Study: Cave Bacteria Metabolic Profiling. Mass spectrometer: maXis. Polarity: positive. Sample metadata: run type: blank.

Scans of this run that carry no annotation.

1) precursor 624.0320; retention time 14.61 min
287.947=1;289.944=2;331.953=1;353.953=1;393.969=4;413.976=3;415.972=2;455.986=3;475.993=3;477.988=5;540.006=14;541.005=2;558.015=5;622.029=100;624.032=3

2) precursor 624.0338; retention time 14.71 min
289.941=1;290.926=1;327.228=1;331.954=2;351.959=2;393.969=4;413.974=2;415.969=2;455.985=3;457.980=1;475.992=3;477.988=5;540.005=14;541.006=2;558.014=5;622.029=100;624.033=2

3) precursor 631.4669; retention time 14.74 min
257.127=4;297.240=5;299.193=4;301.140=6;303.226=4;305.265=4;315.229=4;321.240=12;322.239=5;324.332=3;325.218=6;327.228=100;328.233=40;329.230=7;331.162=3;335.126=3;335.257=5;345.246=4;349.225=4;351.184=3;390.242=4;629.362=4

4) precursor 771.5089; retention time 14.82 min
97.101=6;111.113=6;135.113=6;165.169=6;179.079=5;195.001=100;196.008=6;209.189=6;209.209=6;262.829=5;265.252=24;303.271=5;339.292=26;351.244=11;441.300=17;442.291=13;577.513=17;578.518=5;599.507=6;603.530=83;618.517=6;771.506=29

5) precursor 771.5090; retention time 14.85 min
95.085=10;109.101=9;125.130=8;135.119=12;176.985=7;195.002=100;197.008=7;265.250=20;313.280=7;339.282=11;351.242=9;352.245=9;441.295=13;442.308=8;444.315=6;577.527=10;578.523=8;579.530=6;599.500=6;603.526=65;604.541=6;771.506=19

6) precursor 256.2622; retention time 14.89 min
102.092=11;129.065=10;130.124=12;131.083=10;144.134=12;145.096=13;159.085=22;164.982=11;166.056=11;167.071=12;170.188=13;172.164=20;173.081=13;184.204=12;187.186=11;190.135=13;195.147=11;196.129=10;197.129=14;207.894=13;216.155=11;256.264=100

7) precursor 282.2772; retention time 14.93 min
107.086=68;109.104=48;111.079=61;134.095=50;143.085=84;155.086=60;159.076=52;170.109=73;171.078=66;171.118=51;172.088=66;175.144=54;182.109=49;185.101=59;185.131=53;199.147=59;201.124=72;215.141=50;225.157=75;227.146=100;265.258=53;268.171=56

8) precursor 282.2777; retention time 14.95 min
95.088=50;107.051=49;114.086=48;133.099=43;134.095=83;135.117=81;143.085=100;157.095=62;169.102=51;171.114=45;185.135=78;186.135=72;189.171=46;197.130=54;199.151=57;210.150=45;211.142=67;225.156=50;240.267=61;265.196=46;265.252=43;269.189=51

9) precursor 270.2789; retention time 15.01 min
105.067=40;107.084=47;111.079=83;119.086=35;121.104=70;135.078=57;145.101=41;159.113=70;163.108=31;165.131=39;169.101=41;171.117=42;172.084=33;185.131=31;188.123=66;197.132=47;201.167=58;215.139=61;234.094=31;240.173=41;258.196=94;270.275=100

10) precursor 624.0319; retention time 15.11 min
289.943=1;331.952=2;333.950=1;351.959=1;353.954=1;393.968=3;413.976=2;415.971=2;455.985=3;457.979=1;475.991=3;477.989=5;540.004=12;541.007=2;558.015=4;622.029=100;624.029=2

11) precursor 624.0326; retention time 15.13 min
269.935=1;289.942=1;331.951=2;351.957=2;393.971=3;413.976=2;415.972=2;455.986=2;475.993=4;477.989=7;540.005=14;541.006=2;558.014=5;622.028=100;624.030=2

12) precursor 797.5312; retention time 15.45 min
123.118=9;135.117=9;136.057=10;177.045=12;195.004=100;195.047=9;196.011=16;205.022=9;297.128=9;327.228=10;343.067=10;344.182=10;407.034=10;408.965=9;441.246=14;515.291=10;603.547=25;604.516=12;604.549=13;625.525=20;765.194=9;797.537=18

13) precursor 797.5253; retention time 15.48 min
166.167=8;175.038=9;175.133=9;195.003=100;196.007=8;196.999=8;265.253=10;347.107=10;379.268=11;398.243=9;424.977=9;428.735=8;437.205=13;439.278=9;459.886=10;595.852=10;602.040=8;603.527=12;604.543=13;605.546=9;700.933=10;797.534=28

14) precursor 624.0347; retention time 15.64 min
287.946=1;289.942=1;291.939=2;329.958=1;331.952=3;351.959=2;393.971=4;413.978=3;415.972=2;455.986=4;457.984=1;475.993=4;477.987=7;478.983=1;540.007=15;541.005=2;558.016=5;559.022=1;622.030=100;624.032=4

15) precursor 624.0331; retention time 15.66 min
125.992=1;287.945=1;289.941=2;329.958=1;331.953=2;333.949=2;351.960=2;373.964=1;393.969=5;413.974=3;415.974=3;455.985=4;457.978=1;475.990=4;477.988=7;493.998=1;540.006=17;541.009=2;558.016=6;622.028=100;624.032=3

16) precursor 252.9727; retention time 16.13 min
96.944=9;114.947=10;115.962=100;116.963=16;117.960=56;119.956=22;122.037=9;126.925=12;128.968=12;131.001=9;133.971=16;171.964=13;179.091=12;185.989=9;186.903=10;193.109=11;195.865=9;198.071=9;200.870=16;213.942=9;229.946=10;251.019=10

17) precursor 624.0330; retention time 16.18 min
289.942=1;291.936=1;331.954=3;351.962=2;353.954=1;373.964=1;393.970=4;413.976=2;415.970=3;455.986=4;457.980=2;475.995=4;477.987=8;478.989=1;540.005=14;541.009=2;558.015=5;622.029=100;624.034=3

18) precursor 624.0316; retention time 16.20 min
269.935=1;289.943=1;331.953=2;351.959=2;393.969=3;413.976=2;415.970=2;455.986=2;457.982=1;475.992=2;477.988=5;540.005=13;541.004=2;558.014=4;622.029=100;624.033=3

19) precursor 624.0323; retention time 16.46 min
289.941=1;331.953=2;351.959=1;393.970=3;413.973=2;415.972=2;455.986=3;457.980=1;475.993=3;477.987=5;540.004=13;541.007=2;558.015=4;622.029=100;624.030=2

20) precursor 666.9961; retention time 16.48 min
143.113=9;154.073=8;218.114=8;243.136=7;251.208=7;313.216=7;331.072=8;355.088=7;372.680=8;373.007=8;409.342=7;415.965=11;466.224=7;477.995=8;478.972=8;490.530=8;538.924=9;540.002=22;588.219=8;602.015=16;622.026=100;644.017=8

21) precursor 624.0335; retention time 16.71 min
289.940=1;331.952=2;351.959=2;393.970=3;413.977=2;415.971=2;455.986=3;475.992=3;477.987=6;540.005=11;541.006=2;558.014=4;622.029=100;624.032=2

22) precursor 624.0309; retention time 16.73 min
289.941=1;290.929=1;331.954=2;351.958=1;393.969=3;413.975=2;415.972=2;455.984=3;475.992=3;477.988=5;540.005=12;541.005=2;558.015=5;622.029=100;624.033=3

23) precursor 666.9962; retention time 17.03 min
213.088=6;269.933=8;301.094=7;330.031=8;336.832=7;352.937=6;413.973=6;475.990=13;501.455=6;508.091=6;539.993=15;541.028=6;558.008=7;558.694=6;585.950=7;602.019=14;622.025=100;622.181=6;623.019=22;624.017=8;624.053=10;625.766=7

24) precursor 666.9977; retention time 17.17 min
134.953=6;201.081=6;301.146=6;333.013=6;350.931=6;373.974=7;382.961=7;436.016=6;477.994=7;518.969=6;539.999=6;541.007=6;558.017=12;567.088=6;602.026=16;622.026=100;622.102=20;623.034=15;624.024=7;625.823=9;639.480=6;649.983=9

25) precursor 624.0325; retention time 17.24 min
331.952=2;351.960=1;393.969=3;413.974=2;415.971=2;455.985=3;457.984=1;475.992=4;477.987=5;540.003=13;541.007=2;558.014=4;622.029=100;624.031=2

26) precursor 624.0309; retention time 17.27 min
331.953=2;351.960=1;393.970=3;413.976=3;415.972=2;455.984=3;475.992=3;477.988=6;478.988=1;540.005=13;541.007=1;558.015=4;622.029=100;624.031=2

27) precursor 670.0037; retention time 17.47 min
130.090=15;156.076=16;173.092=14;278.077=15;285.021=16;315.999=14;317.881=14;321.945=14;324.174=16;381.849=18;388.219=17;437.957=14;472.118=15;496.854=15;533.262=14;542.237=14;622.028=100;622.158=15;623.021=35;623.128=16;624.020=17;648.752=20

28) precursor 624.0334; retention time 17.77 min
289.942=1;331.952=2;351.958=2;393.968=4;413.975=2;415.971=3;455.986=3;457.981=1;475.991=4;477.988=7;540.006=14;541.005=2;558.015=5;622.029=100;624.032=3

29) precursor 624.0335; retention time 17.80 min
289.942=2;290.926=1;331.953=2;351.958=1;393.970=3;413.976=2;415.972=2;455.986=3;457.982=1;475.991=3;477.988=5;540.004=15;541.008=1;558.015=5;622.029=100;624.034=3

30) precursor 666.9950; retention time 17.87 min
102.058=17;103.064=13;133.034=14;202.977=13;205.879=13;288.191=14;291.928=14;326.167=13;330.244=14;343.697=16;353.195=13;353.961=15;359.235=13;361.031=17;387.166=14;455.972=15;492.275=13;498.761=17;540.012=26;602.034=15;622.025=100;623.012=26
